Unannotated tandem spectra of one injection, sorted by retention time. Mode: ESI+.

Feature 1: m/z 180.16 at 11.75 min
intense, 25-100% at m/z 159.140, 162.008, 167.833.
moderate, 5-25% at m/z 90.004, 124.051, 137.941, 151.992, 163.141.
faint, 0-5% at m/z 95.006, 109.149, 120.124, 122.113, 135.030, 138.934, 160.179.

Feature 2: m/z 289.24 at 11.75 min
intense, 25-100% at m/z 194.963, 242.837, 247.933, 252.991, 271.021, 271.978.
moderate, 5-25% at m/z 137.075, 173.220, 185.096, 215.041, 227.255, 244.176, 257.221, 270.179, 277.049.
faint, 0-5% at m/z 115.951, 151.047, 181.083, 197.117, 217.167, 219.879, 231.197, 236.031, 251.038.

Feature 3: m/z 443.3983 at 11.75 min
intense, 25-100% at m/z 140.018, 222.282, 362.960, 426.140, 426.989, 435.188, 435.791.
moderate, 5-25% at m/z 141.166, 221.069, 270.115, 273.287, 308.145, 326.993, 347.265, 353.399, 361.900, 366.036, 381.274, 384.242, 391.048, 399.221, 400.446, 408.211, 409.081, 412.918.
faint, 0-5% at m/z 229.050, 317.116, 376.334.

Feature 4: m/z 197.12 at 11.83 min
intense, 25-100% at m/z 135.027, 178.989.
moderate, 5-25% at m/z 161.019.
faint, 0-5% at m/z 107.009, 133.101, 151.198, 156.000.

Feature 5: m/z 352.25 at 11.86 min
intense, 25-100% at m/z 334.220, 335.134.
moderate, 5-25% at m/z 144.175, 150.991, 178.061, 185.194, 193.987, 198.874, 278.006, 281.116, 289.197, 299.350, 307.206, 311.288, 315.663, 317.160, 319.929, 324.815, 333.370.
faint, 0-5% at m/z 161.124, 195.044, 232.123, 242.290, 282.197, 308.030.

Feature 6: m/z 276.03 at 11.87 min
intense, 25-100% at m/z 134.118, 215.118, 234.875, 246.175, 258.155, 259.137.
moderate, 5-25% at m/z 105.015, 131.069, 136.019, 145.920, 147.008, 148.125, 149.993, 159.808, 216.036, 230.039, 230.975, 232.241, 247.984, 262.081.
faint, 0-5% at m/z 96.008, 128.847, 157.053, 159.033, 171.109, 219.179, 234.124, 238.171.

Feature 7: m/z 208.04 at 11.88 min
intense, 25-100% at m/z 166.907, 190.049.
moderate, 5-25% at m/z 123.914, 149.092, 166.039, 180.209, 185.087, 186.889, 191.060.
faint, 0-5% at m/z 130.986, 143.062, 173.177, 176.158.

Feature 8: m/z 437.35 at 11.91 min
intense, 25-100% at m/z 392.033, 419.141, 428.317.
moderate, 5-25% at m/z 220.901, 242.822, 286.963, 371.247, 391.036, 392.752, 401.080, 414.697, 420.052, 428.951.
faint, 0-5% at m/z 154.866, 177.046, 215.136, 268.974, 270.906, 288.946, 347.055, 375.099, 383.465, 384.245, 406.138, 409.154.

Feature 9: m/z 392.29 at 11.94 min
intense, 25-100% at m/z 148.996, 149.905, 167.054.
moderate, 5-25% at m/z 167.963, 278.995, 279.904, 374.099.
faint, 0-5% at m/z 262.056, 364.108, 375.208, 383.192.

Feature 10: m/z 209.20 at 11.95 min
intense, 25-100% at m/z 126.980, 191.069.
moderate, 5-25% at m/z 94.891, 166.993, 167.987, 188.875.
faint, 0-5% at m/z 99.925, 107.117, 109.005, 116.984, 121.068, 123.072, 132.921, 146.928, 149.056, 163.150, 164.924, 173.199, 191.871, 193.006, 199.952.

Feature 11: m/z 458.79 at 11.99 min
intense, 25-100% at m/z 450.164.
moderate, 5-25% at m/z 199.098, 221.019, 242.979, 406.200, 428.225, 441.096, 450.747.
faint, 0-5% at m/z 177.115, 264.991, 287.147, 308.685, 309.225, 397.157, 422.377, 423.061.

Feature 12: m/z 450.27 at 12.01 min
intense, 25-100% at m/z 177.019, 199.086, 221.075, 406.284, 432.159, 433.327.
moderate, 5-25% at m/z 132.878, 154.906, 175.022, 243.007, 243.760, 265.096, 287.112, 309.156, 327.328, 359.272, 368.030, 371.261, 393.157, 397.135, 399.324, 405.750, 413.931, 418.184, 432.740, 440.951.
faint, 0-5% at m/z 379.247, 419.131.

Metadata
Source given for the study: sea water
MS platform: TSQ Vantage (Thermo Scientific)
Run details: method: reverse phase LC, TSQ Vantage SRM, ESI; setting: coastal bay, surface water; material: surface seawater
Study: MetaboLights MTBLS293 - GNPS Metabolites from surface seawater collected in Narragansett Bay
Accession: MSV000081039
